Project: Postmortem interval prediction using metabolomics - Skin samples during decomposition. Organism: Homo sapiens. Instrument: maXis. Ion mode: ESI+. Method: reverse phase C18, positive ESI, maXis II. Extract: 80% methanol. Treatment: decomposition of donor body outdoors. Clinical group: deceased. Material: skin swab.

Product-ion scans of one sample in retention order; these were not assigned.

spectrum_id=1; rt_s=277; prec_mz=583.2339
#MZ, Abund
128.067, 39
267.149, 90
337.104, 76
353.092, 100
437.285, 39
523.174, 62
523.214, 97
524.210, 42
581.309, 40
581.349, 38

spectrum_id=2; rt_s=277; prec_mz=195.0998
#MZ, Abund
128.978, 5
176.086, 16
179.038, 15
195.098, 100

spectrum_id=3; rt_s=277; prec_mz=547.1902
#MZ, Abund
227.131, 6
233.080, 17
234.074, 7
261.107, 8
322.834, 4
337.106, 100
338.108, 19
339.104, 4
415.229, 4
545.309, 5

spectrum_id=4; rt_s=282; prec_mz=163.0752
#MZ, Abund
105.016, 38
105.036, 100
106.044, 48

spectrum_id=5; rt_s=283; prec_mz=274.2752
#MZ, Abund
75.049, 45
94.076, 51
209.069, 37
247.084, 55
256.201, 45
256.266, 100
257.260, 52
266.115, 45
272.252, 39

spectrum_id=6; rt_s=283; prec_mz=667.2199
#MZ, Abund
337.095, 57
337.195, 12
338.104, 13
353.098, 100
353.191, 13
354.099, 13
365.141, 12
369.174, 16
609.275, 22
665.284, 14

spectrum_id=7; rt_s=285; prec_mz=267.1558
#MZ, Abund
139.083, 10
163.115, 11
181.078, 12
210.129, 11
245.021, 13
249.164, 8
250.185, 10
251.169, 14
251.214, 8
267.153, 100

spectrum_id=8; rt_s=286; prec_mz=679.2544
#MZ, Abund
337.104, 42
338.107, 7
365.133, 100
366.142, 27
367.111, 3
367.140, 4

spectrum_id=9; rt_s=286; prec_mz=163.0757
#MZ, Abund
89.047, 5
91.052, 11
101.097, 4
105.027, 31
106.028, 5
144.114, 8
163.078, 100

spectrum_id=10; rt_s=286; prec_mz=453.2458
#MZ, Abund
166.077, 43
227.107, 48
227.129, 79
232.129, 43
295.194, 48
335.188, 57
422.212, 41
436.312, 49
451.232, 44
451.275, 100

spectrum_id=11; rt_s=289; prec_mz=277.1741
#MZ, Abund
121.097, 16
123.099, 11
165.138, 16
175.098, 12
175.115, 12
193.136, 11
233.140, 14
243.154, 13
261.227, 15
277.172, 100

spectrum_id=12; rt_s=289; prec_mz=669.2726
#MZ, Abund
185.089, 43
245.153, 62
337.043, 38
337.100, 100
353.089, 72
355.243, 65
549.228, 80
609.231, 42
609.264, 46
610.260, 58

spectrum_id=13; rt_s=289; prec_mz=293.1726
#MZ, Abund
95.052, 57
95.090, 66
127.108, 90
159.083, 63
165.093, 61
211.134, 100
257.180, 63
275.201, 100
277.224, 71
291.162, 57

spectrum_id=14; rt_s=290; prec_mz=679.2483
#MZ, Abund
83.048, 4
335.184, 3
337.106, 49
338.089, 6
339.103, 4
365.042, 5
365.135, 100
365.201, 5
366.122, 12
366.148, 11

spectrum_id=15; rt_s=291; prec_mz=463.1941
#MZ, Abund
105.037, 3
127.115, 3
163.040, 3
217.077, 8
243.077, 3
245.146, 3
261.111, 5
283.146, 3
461.248, 11
463.194, 100

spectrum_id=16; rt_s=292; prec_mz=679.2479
#MZ, Abund
190.988, 4
337.101, 56
338.106, 16
339.104, 5
351.224, 4
365.133, 100
365.216, 6
366.139, 27
367.148, 4
677.373, 4

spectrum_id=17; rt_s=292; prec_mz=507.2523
#MZ, Abund
236.096, 8
261.110, 100
262.113, 18
267.127, 8
267.159, 9
269.127, 17
337.087, 10
471.223, 9
505.146, 10
505.280, 9

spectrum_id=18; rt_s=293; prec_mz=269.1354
#MZ, Abund
93.073, 8
107.085, 8
125.100, 8
177.046, 7
225.186, 7
251.150, 10
251.197, 9
252.191, 7
267.125, 7
269.132, 100

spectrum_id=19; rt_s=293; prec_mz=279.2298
#MZ, Abund
109.091, 9
127.094, 10
137.133, 10
151.147, 11
153.134, 10
167.102, 15
203.083, 12
221.136, 12
277.176, 32
279.228, 100

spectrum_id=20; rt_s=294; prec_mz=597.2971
#MZ, Abund
163.069, 61
265.144, 53
278.217, 52
283.145, 60
337.094, 100
338.085, 56
409.176, 52
437.236, 85
497.260, 54
595.255, 78

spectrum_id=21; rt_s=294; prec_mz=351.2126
#MZ, Abund
99.070, 10
127.100, 14
233.076, 15
253.057, 9
255.024, 9
331.233, 9
335.152, 8
349.116, 10
349.204, 26
351.209, 100

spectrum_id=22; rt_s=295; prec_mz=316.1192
#MZ, Abund
105.034, 11
105.977, 4
113.134, 4
149.059, 100
150.066, 11
155.108, 3
243.194, 4
270.184, 3
280.241, 4
280.264, 4

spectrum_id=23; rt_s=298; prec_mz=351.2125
#MZ, Abund
107.091, 7
139.075, 7
141.096, 8
159.114, 8
230.057, 7
291.191, 9
318.151, 8
349.173, 16
349.201, 10
351.212, 100

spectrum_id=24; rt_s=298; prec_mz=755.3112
#MZ, Abund
253.150, 7
314.178, 7
455.204, 7
635.237, 11
636.264, 8
638.272, 6
695.293, 25
696.246, 11
696.295, 9
755.309, 100

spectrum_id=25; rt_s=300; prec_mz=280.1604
#MZ, Abund
105.071, 51
119.077, 55
125.127, 52
163.100, 46
215.021, 43
217.192, 40
237.192, 40
265.223, 42
278.190, 46
280.161, 100

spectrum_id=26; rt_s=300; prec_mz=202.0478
#MZ, Abund
176.980, 12
179.012, 5
187.099, 8
202.049, 100

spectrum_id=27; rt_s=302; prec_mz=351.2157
#MZ, Abund
93.049, 38
95.084, 35
163.072, 48
212.117, 30
263.125, 37
291.197, 39
299.180, 31
349.142, 55
349.176, 86
349.200, 100

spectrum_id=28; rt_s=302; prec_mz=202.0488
#MZ, Abund
88.031, 18
97.101, 12
183.096, 11
183.168, 5
193.035, 8
200.048, 12
202.051, 100

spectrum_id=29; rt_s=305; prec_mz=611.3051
#MZ, Abund
91.057, 14
261.111, 22
267.159, 48
309.194, 15
311.063, 14
338.103, 18
365.092, 16
365.137, 17
609.303, 19
611.313, 100

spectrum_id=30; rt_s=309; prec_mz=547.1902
#MZ, Abund
233.076, 20
261.111, 6
337.101, 100
338.103, 22
339.070, 5
339.119, 9
354.202, 6
545.290, 6
545.332, 9
545.366, 7

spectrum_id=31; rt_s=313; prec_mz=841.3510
#MZ, Abund
203.103, 13
207.116, 18
305.197, 13
311.090, 13
481.223, 19
541.202, 12
541.267, 18
601.278, 14
781.340, 17
841.339, 100

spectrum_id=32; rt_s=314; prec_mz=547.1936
#MZ, Abund
157.102, 5
233.050, 5
233.077, 21
337.038, 7
337.103, 100
337.232, 7
338.110, 23
494.353, 5
545.304, 10
545.362, 9

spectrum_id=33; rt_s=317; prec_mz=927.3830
#MZ, Abund
305.183, 11
425.228, 10
689.284, 7
867.373, 27
868.336, 12
868.374, 9
923.009, 33
924.011, 33
925.015, 16
927.377, 100

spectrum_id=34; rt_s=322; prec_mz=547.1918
#MZ, Abund
233.079, 45
261.117, 7
337.032, 15
337.104, 100
337.222, 9
337.248, 11
338.095, 16
338.107, 15
339.114, 7
545.349, 13

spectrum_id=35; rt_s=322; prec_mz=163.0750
#MZ, Abund
104.017, 5
105.030, 51
163.078, 100

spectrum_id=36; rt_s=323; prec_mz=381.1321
#MZ, Abund
197.121, 12
209.189, 11
225.157, 20
293.170, 14
335.194, 11
352.056, 13
379.053, 19
379.112, 100
379.206, 12
379.240, 20

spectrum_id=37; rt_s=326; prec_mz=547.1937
#MZ, Abund
95.085, 36
149.062, 76
175.102, 23
227.046, 24
234.078, 26
252.139, 27
285.056, 34
337.097, 100
367.253, 22
405.286, 23

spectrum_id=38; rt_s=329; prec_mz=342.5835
#MZ, Abund
105.034, 48
149.054, 44
163.050, 10
163.076, 100
164.078, 10
213.985, 7
220.986, 8
239.006, 14
283.028, 37
340.256, 7

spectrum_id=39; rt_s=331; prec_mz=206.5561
#MZ, Abund
97.096, 8
105.033, 100
106.029, 8
121.059, 6
147.120, 7
149.983, 6
150.090, 8
195.052, 9
200.822, 11
204.049, 9

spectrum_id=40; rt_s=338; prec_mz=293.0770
#MZ, Abund
99.070, 51
105.036, 46
111.074, 37
145.112, 51
146.108, 51
151.117, 100
163.103, 43
193.120, 54
263.038, 38
277.218, 53

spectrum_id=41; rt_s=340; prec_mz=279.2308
#MZ, Abund
95.088, 49
96.088, 65
121.108, 92
123.116, 79
160.113, 56
181.120, 62
193.165, 50
233.221, 100
243.177, 56
261.209, 83

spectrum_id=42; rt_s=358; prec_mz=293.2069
#MZ, Abund
111.945, 51
124.981, 56
150.954, 44
200.971, 40
249.128, 52
275.195, 49
277.209, 40
280.007, 40
291.155, 100
291.192, 55

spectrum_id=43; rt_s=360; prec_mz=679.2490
#MZ, Abund
337.104, 100
338.105, 19
339.113, 5
365.134, 63
366.141, 11
367.129, 3

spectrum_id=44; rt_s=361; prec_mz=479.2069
#MZ, Abund
118.077, 19
149.059, 24
185.094, 20
233.079, 19
273.111, 18
359.163, 20
461.316, 28
463.195, 18
477.285, 45
479.203, 100

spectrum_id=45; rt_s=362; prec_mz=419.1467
#MZ, Abund
75.059, 20
105.034, 20
149.060, 100
183.072, 16
209.063, 51
211.064, 20
239.150, 17
253.081, 86
319.983, 16
417.155, 19

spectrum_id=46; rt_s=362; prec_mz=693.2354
#MZ, Abund
163.070, 11
235.202, 10
337.099, 100
338.110, 37
377.267, 10
378.198, 8
379.113, 35
380.165, 12
691.368, 10
691.469, 10

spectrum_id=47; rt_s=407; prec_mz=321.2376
#MZ, Abund
83.015, 46
123.118, 50
133.082, 38
145.084, 100
201.152, 46
235.131, 41
247.144, 44
264.177, 36
283.230, 52
313.301, 53

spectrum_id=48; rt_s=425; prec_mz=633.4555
#MZ, Abund
149.062, 3
337.112, 8
340.047, 2
427.309, 2
615.397, 2
630.257, 4
630.408, 2
631.267, 3
631.421, 8
633.449, 100

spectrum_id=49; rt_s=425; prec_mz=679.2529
#MZ, Abund
337.004, 3
337.102, 62
338.106, 9
365.135, 100
366.140, 28
677.233, 3
677.434, 16
677.484, 26

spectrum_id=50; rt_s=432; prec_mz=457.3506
#MZ, Abund
161.130, 8
200.147, 6
209.136, 7
245.156, 8
271.149, 6
422.341, 6
425.346, 10
439.352, 11
455.345, 11
457.351, 100

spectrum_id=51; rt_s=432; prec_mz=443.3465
#MZ, Abund
112.089, 41
285.184, 44
327.253, 43
423.335, 68
425.321, 98
425.360, 73
426.330, 48
427.353, 59
441.309, 90
441.329, 100

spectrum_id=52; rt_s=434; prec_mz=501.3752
#MZ, Abund
147.116, 2
174.073, 3
223.128, 2
229.086, 2
261.108, 2
262.119, 2
301.215, 2
303.154, 2
483.366, 4
501.375, 100

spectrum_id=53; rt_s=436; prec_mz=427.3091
#MZ, Abund
109.065, 36
253.199, 55
257.181, 40
327.307, 33
340.263, 53
381.304, 45
409.338, 98
411.330, 53
411.366, 100
425.328, 38

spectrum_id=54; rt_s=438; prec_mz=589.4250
#MZ, Abund
279.217, 3
317.135, 2
393.315, 2
393.363, 4
411.315, 4
411.362, 18
412.372, 3
430.328, 3
587.264, 5
589.418, 100

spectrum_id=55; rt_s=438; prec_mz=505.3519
#MZ, Abund
101.047, 20
220.970, 17
221.118, 15
254.067, 16
321.258, 16
337.156, 19
465.342, 18
502.334, 18
502.380, 100
503.350, 44

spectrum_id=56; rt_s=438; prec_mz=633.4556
#MZ, Abund
189.103, 9
199.096, 12
253.007, 9
268.790, 10
337.108, 24
338.102, 9
422.186, 12
630.432, 16
631.416, 20
633.456, 100

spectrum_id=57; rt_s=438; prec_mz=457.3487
#MZ, Abund
189.159, 13
193.149, 14
414.358, 16
421.341, 81
422.356, 17
437.364, 14
439.354, 100
440.358, 26
455.279, 16
455.352, 81

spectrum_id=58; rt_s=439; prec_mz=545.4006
#MZ, Abund
173.132, 2
189.117, 3
209.047, 3
231.213, 3
233.082, 6
337.104, 24
338.121, 3
451.342, 2
465.340, 4
545.406, 100

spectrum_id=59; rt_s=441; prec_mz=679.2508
#MZ, Abund
337.023, 4
337.100, 54
338.108, 7
365.134, 100
366.138, 27
367.131, 4
677.228, 7
677.490, 5

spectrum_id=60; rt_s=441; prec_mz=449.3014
#MZ, Abund
103.042, 29
239.148, 31
275.219, 30
413.338, 40
429.293, 40
429.328, 57
435.368, 79
447.259, 36
447.305, 100
447.360, 74

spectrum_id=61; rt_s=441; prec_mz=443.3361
#MZ, Abund
111.039, 11
132.103, 10
161.087, 10
213.161, 12
233.185, 14
285.182, 13
425.338, 16
426.349, 16
441.312, 35
443.338, 100

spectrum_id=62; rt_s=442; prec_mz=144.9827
#MZ, Abund
103.955, 18
104.962, 12
121.927, 10
121.967, 100
131.965, 7
144.980, 69

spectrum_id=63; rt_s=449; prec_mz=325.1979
#MZ, Abund
101.064, 7
107.077, 5
127.110, 5
163.136, 6
175.148, 5
267.268, 7
277.294, 5
305.250, 5
307.272, 5
325.198, 100

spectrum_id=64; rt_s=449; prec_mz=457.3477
#MZ, Abund
191.182, 32
199.027, 100
217.007, 34
217.038, 30
273.089, 50
329.162, 52
353.317, 25
385.191, 26
441.335, 49
455.314, 32

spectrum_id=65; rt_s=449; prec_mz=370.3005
#MZ, Abund
159.120, 53
169.087, 56
170.108, 68
211.078, 38
219.185, 47
237.161, 55
239.240, 41
276.200, 53
279.237, 72
370.299, 100

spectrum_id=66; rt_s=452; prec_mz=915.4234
#MZ, Abund
243.132, 11
245.216, 13
259.029, 16
309.291, 20
315.106, 16
576.311, 15
601.233, 24
601.318, 100
602.311, 28
876.070, 11

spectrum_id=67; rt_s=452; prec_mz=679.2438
#MZ, Abund
337.030, 4
337.105, 45
338.109, 10
365.135, 100
366.140, 17
516.432, 4
675.463, 6
676.456, 10
677.425, 5
677.478, 5

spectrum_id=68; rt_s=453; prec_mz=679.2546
#MZ, Abund
163.076, 4
337.104, 65
338.111, 10
365.064, 10
365.136, 100
366.069, 6
366.146, 27
367.141, 9
677.432, 6
677.489, 5

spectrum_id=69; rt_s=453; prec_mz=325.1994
#MZ, Abund
179.142, 5
213.129, 4
263.184, 5
274.169, 5
276.847, 5
293.208, 5
298.298, 5
309.289, 6
321.079, 4
325.197, 100

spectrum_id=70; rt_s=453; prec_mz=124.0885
#MZ, Abund
123.079, 17
123.095, 20
123.968, 17
124.086, 100

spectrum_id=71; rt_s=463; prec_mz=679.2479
#MZ, Abund
337.103, 53
338.100, 10
365.059, 7
365.131, 100
366.100, 18
366.142, 21
677.297, 8
677.341, 9
677.388, 15
677.468, 17

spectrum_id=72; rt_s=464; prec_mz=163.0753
#MZ, Abund
105.036, 42
163.074, 100

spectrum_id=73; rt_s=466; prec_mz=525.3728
#MZ, Abund
162.045, 4
245.135, 4
267.116, 4
279.181, 3
280.250, 4
359.185, 4
393.367, 3
523.304, 8
523.362, 18
525.373, 100

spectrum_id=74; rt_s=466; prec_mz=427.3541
#MZ, Abund
95.089, 62
217.160, 51
262.207, 54
393.352, 46
408.336, 44
410.402, 54
411.375, 60
413.324, 48
425.343, 69
427.350, 100

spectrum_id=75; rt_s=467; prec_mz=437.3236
#MZ, Abund
189.151, 13
191.111, 17
231.158, 12
311.276, 55
312.279, 46
324.247, 13
325.286, 12
341.264, 12
421.344, 12
437.322, 100

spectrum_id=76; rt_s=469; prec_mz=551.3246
#MZ, Abund
105.071, 4
155.084, 5
312.158, 4
317.189, 4
449.203, 7
451.253, 9
478.175, 4
478.221, 4
549.324, 4
551.318, 100

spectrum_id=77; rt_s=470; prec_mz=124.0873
#MZ, Abund
123.092, 8
123.120, 5
123.961, 11
124.056, 7
124.087, 100

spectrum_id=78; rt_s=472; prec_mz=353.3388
#MZ, Abund
113.133, 60
177.083, 38
291.298, 52
311.021, 44
331.293, 94
332.305, 63
335.303, 100
336.329, 53
351.177, 48
351.214, 58

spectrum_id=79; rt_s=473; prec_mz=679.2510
#MZ, Abund
233.085, 6
233.185, 6
271.187, 6
337.106, 65
338.105, 8
365.135, 100
366.110, 16
366.134, 16
677.431, 7
677.481, 10

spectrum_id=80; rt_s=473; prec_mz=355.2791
#MZ, Abund
113.074, 9
117.077, 10
168.166, 8
283.272, 10
313.295, 9
331.262, 11
331.292, 36
332.313, 8
336.265, 9
355.275, 100

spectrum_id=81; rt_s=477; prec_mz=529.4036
#MZ, Abund
107.077, 5
151.117, 6
175.154, 4
187.144, 4
201.164, 5
407.343, 3
449.340, 4
467.330, 4
526.401, 4
529.402, 100

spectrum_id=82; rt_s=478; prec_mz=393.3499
#MZ, Abund
107.082, 54
109.094, 47
127.119, 65
141.062, 62
157.074, 48
253.181, 77
295.235, 56
335.323, 51
377.325, 47
391.321, 100

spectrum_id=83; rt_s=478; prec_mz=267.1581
#MZ, Abund
153.121, 10
230.162, 5
250.141, 13
265.265, 9
267.154, 100

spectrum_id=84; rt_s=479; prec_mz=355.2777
#MZ, Abund
163.077, 80
165.081, 49
171.874, 47
174.994, 84
307.055, 73
312.269, 76
313.303, 97
314.292, 64
331.286, 89
353.271, 100

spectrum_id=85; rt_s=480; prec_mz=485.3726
#MZ, Abund
99.085, 5
194.041, 5
208.134, 7
227.141, 7
249.225, 5
447.341, 5
483.287, 6
483.342, 21
483.395, 5
485.377, 100

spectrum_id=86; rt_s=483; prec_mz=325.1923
#MZ, Abund
99.078, 58
107.084, 77
265.265, 95
296.174, 88
309.324, 100
323.290, 58

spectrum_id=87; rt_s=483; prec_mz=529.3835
#MZ, Abund
157.081, 66
187.139, 100
212.029, 61
244.225, 61
309.322, 64
452.264, 61
459.341, 94
485.360, 88
512.416, 63
529.380, 72

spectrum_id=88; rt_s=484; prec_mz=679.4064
#MZ, Abund
118.096, 10
212.086, 8
233.177, 15
337.099, 27
365.133, 76
366.121, 23
389.261, 9
624.366, 11
661.398, 9
679.401, 100

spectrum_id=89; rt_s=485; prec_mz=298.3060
#MZ, Abund
93.072, 51
97.094, 66
100.080, 47
109.102, 70
159.018, 54
160.860, 50
165.058, 87
261.266, 58
279.239, 58
279.259, 100

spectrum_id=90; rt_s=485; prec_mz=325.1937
#MZ, Abund
97.101, 10
109.103, 14
123.117, 18
169.123, 10
253.195, 9
269.116, 11
298.215, 8
323.148, 9
323.252, 9
325.194, 100

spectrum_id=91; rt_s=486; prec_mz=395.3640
#MZ, Abund
97.105, 16
133.103, 13
145.104, 15
157.094, 20
159.108, 25
159.147, 12
193.200, 13
213.162, 17
393.304, 13
395.367, 100

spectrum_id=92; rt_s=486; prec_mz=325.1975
#MZ, Abund
127.111, 5
183.125, 8
243.249, 2
306.339, 7
309.134, 5
323.126, 7
323.268, 7
325.194, 100

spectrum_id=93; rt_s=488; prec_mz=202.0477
#MZ, Abund
156.986, 12
177.970, 14
202.049, 100

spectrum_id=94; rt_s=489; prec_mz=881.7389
#MZ, Abund
236.180, 4
401.312, 3
401.343, 4
441.374, 100
442.298, 5
442.367, 33
443.379, 10
479.345, 4
878.622, 5
879.591, 3

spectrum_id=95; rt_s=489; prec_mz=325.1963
#MZ, Abund
125.127, 95
135.119, 29
153.126, 42
158.961, 12
167.150, 69
191.030, 53
215.002, 35
267.281, 51
307.297, 42
323.211, 100

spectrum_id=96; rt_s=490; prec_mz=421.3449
#MZ, Abund
107.090, 100
109.088, 56
149.139, 86
173.129, 66
180.980, 67
215.178, 59
217.203, 71
229.196, 61
267.210, 62
323.272, 72

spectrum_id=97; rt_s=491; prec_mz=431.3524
#MZ, Abund
165.025, 16
180.143, 19
283.205, 18
295.240, 18
331.262, 19
393.345, 17
411.305, 17
411.350, 22
411.371, 21
431.351, 100

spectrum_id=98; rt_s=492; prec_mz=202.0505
#MZ, Abund
183.092, 19
202.048, 100

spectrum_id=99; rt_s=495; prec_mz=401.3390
#MZ, Abund
159.119, 21
217.157, 17
248.248, 20
255.229, 21
257.227, 22
275.249, 20
278.134, 18
365.306, 16
399.302, 64
401.334, 100

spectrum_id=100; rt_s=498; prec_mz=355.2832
#MZ, Abund
97.102, 14
111.107, 17
194.162, 14
211.245, 10
237.216, 9
318.296, 11
335.332, 10
336.357, 10
350.307, 9
355.279, 100
